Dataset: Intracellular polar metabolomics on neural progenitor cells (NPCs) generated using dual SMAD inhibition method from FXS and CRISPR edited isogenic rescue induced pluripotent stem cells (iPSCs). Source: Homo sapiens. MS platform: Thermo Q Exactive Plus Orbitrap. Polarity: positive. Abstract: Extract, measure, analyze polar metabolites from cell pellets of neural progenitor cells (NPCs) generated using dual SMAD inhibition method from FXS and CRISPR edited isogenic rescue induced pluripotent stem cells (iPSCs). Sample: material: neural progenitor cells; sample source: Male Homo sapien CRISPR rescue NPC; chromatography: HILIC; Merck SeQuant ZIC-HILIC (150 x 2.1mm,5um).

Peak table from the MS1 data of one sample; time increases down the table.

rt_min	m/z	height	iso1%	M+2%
0.15	123.067	5.3e4	-	-
0.15	278.903	3.8e4	-	-
0.17	235.080	3.9e4	-	-
0.22	198.112	5.0e4	-	-
0.22	180.065	4.9e4	-	-
0.22	409.183	4.4e4	-	-
0.22	143.034	4.0e4	-	-
0.24	160.076	5.0e4	-	-
0.24	453.209	5.0e4	-	-
0.24	130.154	4.6e4	-	-
0.24	113.082	4.4e4	-	-
0.24	318.077	3.9e4	-	-
0.27	208.022	1.1e5	-	-
0.27	136.067	6.6e4	-	-
0.27	226.118	4.5e4	-	-
0.27	150.066	3.9e4	-	-
0.29	163.075	3.9e4	-	-
0.29	145.076	3.8e4	-	-
0.31	240.113	5.5e4	-	-
0.31	205.108	4.6e4	-	-
0.34	137.071	2.5e5	-	-
0.34	156.138	4.3e4	-	-
0.36	150.077	3.4e5	-	-
0.36	147.076	4.6e4	-	-
0.39	164.056	5.1e4	-	-
0.39	128.090	5.0e4	-	-
0.39	196.133	4.3e4	-	-
0.39	213.113	4.1e4	-	-
0.39	203.183	3.8e4	-	-
0.41	119.118	3.5e4	-	-
0.46	118.082	1.2e5	-	-
0.46	191.093	6.0e4	-	-
0.46	130.097	5.8e4	-	-
0.46	164.070	4.9e4	-	-
0.46	321.130	4.7e4	-	-
0.46	157.061	4.6e4	-	-
0.46	277.104	4.4e4	-	-
0.46	393.297	4.2e4	-	-
0.46	192.065	3.9e4	-	-
0.48	192.088	4.6e4	-	-
0.48	300.201	4.3e4	-	-
0.48	100.040	3.7e4	-	-
0.51	176.082	6.5e4	-	-
0.51	96.064	5.5e4	-	-
0.51	181.108	5.0e4	-	-
0.51	339.373	4.9e4	-	-
0.51	150.074	4.7e4	-	-
0.51	146.137	4.3e4	-	-
0.51	239.211	4.0e4	-	-
0.53	91.055	2.5e5	-	-
0.53	208.022	9.8e4	-	-
0.53	234.037	4.9e4	-	-
0.53	241.118	4.7e4	-	-
0.53	150.066	4.5e4	-	-
0.53	238.118	4.1e4	-	-
0.53	121.040	3.5e4	-	-
0.55	175.108	6.3e4	-	-
0.55	156.065	4.7e4	-	-
0.55	453.209	4.5e4	-	-
0.58	157.045	5.7e4	-	-
0.58	223.165	5.5e4	-	-
0.58	409.271	5.1e4	-	-
0.58	227.139	5.0e4	-	-
0.58	132.056	4.4e4	-	-
0.58	153.077	4.3e4	-	-
0.60	270.315	4.1e4	-	-
0.63	388.341	5.2e4	-	-
0.63	189.066	4.8e4	-	-
0.63	218.092	4.5e4	-	-
0.63	236.164	4.3e4	-	-
0.65	344.227	7.3e4	-	-
0.65	116.090	6.7e4	-	-
0.65	120.081	5.0e4	-	-
0.68	150.055	5.6e4	-	-
0.68	163.050	5.2e4	-	-
0.72	91.055	2.6e5	-	-
0.72	118.083	6.7e4	-	-
0.72	174.077	4.8e4	-	-
0.75	127.087	5.5e5	10	-
0.75	135.055	8.0e4	-	-
0.75	71.061	7.7e4	-	-
0.75	432.280	5.5e4	-	-
0.75	178.129	5.2e4	-	-
0.75	82.066	5.1e4	-	-
0.75	251.248	5.0e4	-	-
0.75	237.123	4.8e4	-	-
0.75	178.130	4.5e4	-	-
0.75	97.029	4.4e4	-	-
0.75	220.119	4.0e4	-	-
0.75	196.064	3.8e4	-	-
0.77	332.331	6.1e4	-	-
0.77	233.092	6.0e4	-	-
0.77	239.248	5.3e4	-	-
0.77	277.104	5.3e4	-	-
0.77	208.096	4.4e4	-	-
0.77	198.112	4.3e4	-	-
0.77	235.107	3.9e4	-	-
0.80	206.129	6.0e4	-	-
0.80	164.067	5.3e4	-	-
0.84	130.164	1.0e5	-	-
0.84	178.133	8.7e4	-	-
0.84	130.163	7.2e4	-	-
0.84	201.159	5.8e4	-	-
0.84	104.037	5.1e4	-	-
0.84	223.064	4.5e4	-	-
0.84	157.061	4.3e4	-	-
0.84	157.045	3.8e4	-	-
0.84	89.060	3.8e4	-	-
0.87	131.156	6.5e4	-	-
0.87	73.085	5.9e4	-	-
0.87	145.985	4.3e4	-	-
0.89	174.112	4.9e4	-	-
0.89	213.113	4.7e4	-	-
0.89	125.084	4.0e4	-	-
0.89	236.103	3.9e4	-	-
0.89	150.066	3.7e4	-	-
0.92	192.175	1.2e5	-	-
0.92	130.154	8.5e4	-	-
0.92	206.067	7.0e4	-	-
0.92	182.165	5.5e4	-	-
0.92	97.040	5.4e4	-	-
0.92	237.123	5.3e4	-	-
0.92	176.070	4.6e4	-	-
0.92	232.108	4.5e4	-	-
0.94	208.023	1.3e5	-	-
0.94	193.108	6.9e4	-	-
0.94	174.102	5.3e4	-	-
0.94	184.097	4.4e4	-	-
0.94	348.070	4.0e4	-	-
0.96	365.157	9.0e4	-	-
0.96	453.209	6.9e4	-	-
0.96	353.145	6.6e4	-	-
0.96	365.105	5.7e4	-	-
0.96	132.056	4.9e4	-	-
0.96	164.070	4.9e4	-	-
0.96	170.092	4.7e4	-	-
0.99	91.055	2.9e5	-	-
0.99	409.183	7.1e4	-	-
0.99	136.067	6.7e4	-	-
0.99	192.088	5.1e4	-	-
0.99	215.139	4.6e4	-	-
1.01	178.132	8.6e4	-	-
1.01	497.235	5.4e4	-	-
1.01	140.034	5.1e4	-	-
1.01	129.055	5.0e4	-	-
1.01	191.092	4.0e4	-	-
1.04	128.090	5.1e4	-	-
1.06	160.076	5.3e4	-	-
1.06	168.138	5.1e4	-	-
1.06	220.119	4.4e4	-	-
1.08	337.296	7.7e4	-	-
1.08	207.087	6.2e4	-	-
1.08	123.078	4.0e4	-	-
1.11	127.087	5.7e5	-	-
1.11	213.232	5.6e4	-	-
1.11	223.165	5.4e4	-	-
1.11	161.128	5.4e4	-	-
1.11	238.118	5.2e4	-	-
1.11	143.034	4.9e4	-	-
1.11	193.154	4.9e4	-	-
1.11	112.112	4.6e4	-	-
1.11	192.065	4.4e4	-	-
1.11	172.112	4.3e4	-	-
1.13	208.022	1.1e5	-	-
1.13	136.067	6.3e4	-	-
1.13	164.056	5.7e4	-	-
1.13	206.129	4.8e4	-	-
1.16	203.139	4.9e4	-	-
1.16	164.070	4.5e4	-	-
1.16	104.037	3.9e4	-	-
1.18	147.076	4.3e4	-	-
1.23	381.170	6.2e4	-	-
1.25	409.271	4.3e4	-	-
1.28	136.067	6.8e4	-	-
1.28	128.107	4.8e4	-	-
1.28	245.149	4.8e4	-	-
1.28	133.079	4.3e4	-	-
1.30	89.060	3.7e4	-	-
1.32	150.055	6.9e4	-	-
1.32	124.052	5.7e4	-	-
1.32	270.109	5.6e4	-	-
1.32	541.261	3.9e4	-	-
1.32	163.123	3.9e4	-	-
1.35	206.154	3.6e5	-	-
1.35	118.082	1.1e5	-	-
1.35	395.186	7.8e4	-	-
1.35	154.072	7.3e4	-	-
1.35	176.082	6.7e4	-	-
1.35	157.045	5.1e4	-	-
1.35	227.139	5.0e4	-	-
1.37	140.082	2.4e5	-	-
1.37	222.123	6.1e4	-	-
1.37	233.092	5.7e4	-	-
1.37	150.091	5.1e4	-	-
1.37	130.097	4.9e4	-	-
1.37	180.077	4.8e4	-	-
1.37	184.144	4.7e4	-	-
1.37	220.061	4.2e4	-	-
1.40	393.297	6.2e4	-	-
1.40	163.050	4.7e4	-	-
